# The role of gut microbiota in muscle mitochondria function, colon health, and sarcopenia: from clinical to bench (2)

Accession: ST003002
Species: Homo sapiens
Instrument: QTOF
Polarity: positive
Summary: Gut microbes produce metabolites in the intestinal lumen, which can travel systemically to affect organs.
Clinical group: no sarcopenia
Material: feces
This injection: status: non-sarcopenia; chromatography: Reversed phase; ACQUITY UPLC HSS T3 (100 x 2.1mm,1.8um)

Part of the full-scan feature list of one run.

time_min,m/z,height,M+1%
0.82,182.057,2.0e3,-
0.82,297.178,2.0e3,-
0.82,166.084,1.9e3,-
0.82,247.202,1.8e3,-
0.83,132.102,3.8e4,3
0.83,277.212,2.1e4,10
0.83,165.131,1.8e4,5
0.83,179.147,9.8e3,6
0.83,291.227,7.0e3,-
0.83,176.128,3.2e3,-
0.83,144.102,2.7e3,-
0.83,94.065,2.3e3,-
0.83,289.212,2.3e3,-
0.83,261.193,2.1e3,-
0.83,116.071,2.0e3,-
0.83,141.066,1.9e3,-
0.83,175.119,1.7e3,-
0.83,138.055,1.3e3,-
0.84,146.118,5.9e5,5
0.84,160.134,1.4e5,5
0.84,87.045,1.4e4,3
0.84,72.081,1.3e4,-
0.84,118.086,9.2e3,-
0.84,145.133,6.0e3,-
0.84,101.060,2.7e3,-
0.84,100.076,1.9e3,-
0.84,70.065,1.4e3,-
0.85,230.187,3.3e4,9
0.85,130.086,2.6e3,-
0.85,229.155,1.4e3,-
0.88,146.165,1.8e4,5
0.89,145.988,5.9e3,14
0.89,385.029,4.4e3,24
0.89,129.514,3.5e3,-
0.89,129.139,2.0e3,-
0.89,468.096,1.7e3,36
0.89,307.014,1.5e3,-
0.90,239.026,2.2e5,11
0.90,381.038,7.3e4,27
0.90,161.012,6.5e4,9
0.90,303.024,2.3e4,25
0.90,397.015,1.9e4,17
0.90,319.001,1.6e4,16
0.90,240.987,4.7e3,-
0.90,401.003,3.3e3,24
0.90,225.009,2.8e3,-
0.90,256.964,2.7e3,-
0.90,370.119,2.0e3,32
0.90,83.493,1.7e3,-
0.90,461.012,1.5e3,37
0.90,322.989,1.4e3,31
0.90,452.122,1.3e3,37
0.91,255.004,9.4e4,4
0.91,176.990,7.0e4,3
0.91,98.976,1.5e4,-
0.91,145.170,5.8e3,-
0.91,334.978,4.1e3,-
0.91,82.997,3.9e3,13
0.91,81.991,2.3e3,-
0.91,412.992,2.3e3,-
0.91,74.983,2.2e3,-
0.91,333.017,1.3e3,-
0.91,117.023,1.3e3,-
0.91,188.176,1.8e4,8
0.91,258.994,3.2e3,-
0.91,156.150,2.8e3,-
0.91,158.166,1.7e3,-
0.91,180.980,1.5e3,-
0.91,200.176,1.3e3,-
0.92,101.004,5.2e3,-
0.92,243.017,3.3e3,-
0.92,202.192,2.4e3,13
0.93,91.005,4.4e3,-
0.93,130.012,4.0e3,-
0.93,122.500,1.8e3,-
0.93,84.081,1.7e3,-
0.93,287.244,1.4e3,-
0.94,90.007,2.0e4,-
0.94,129.013,1.7e4,-
0.94,82.495,8.7e3,-
0.94,121.502,6.6e3,-
0.94,90.507,3.6e3,-
0.94,122.002,1.3e3,-
0.95,58.988,3.4e3,-
0.95,242.000,2.3e3,-
0.95,74.479,1.9e3,-
0.95,351.975,1.8e3,21
0.95,97.996,1.1e4,-
0.95,137.002,4.5e3,-
0.95,90.483,3.7e3,-
0.96,146.118,1.3e5,4
0.96,87.045,3.3e3,-
0.96,100.076,2.4e3,-
0.96,246.181,2.3e3,-
0.96,257.978,1.8e3,-
0.97,132.102,8.9e3,6
0.97,118.086,4.2e3,-
0.98,130.109,2.5e3,-
0.99,160.134,1.8e5,5
0.99,141.066,4.8e3,-
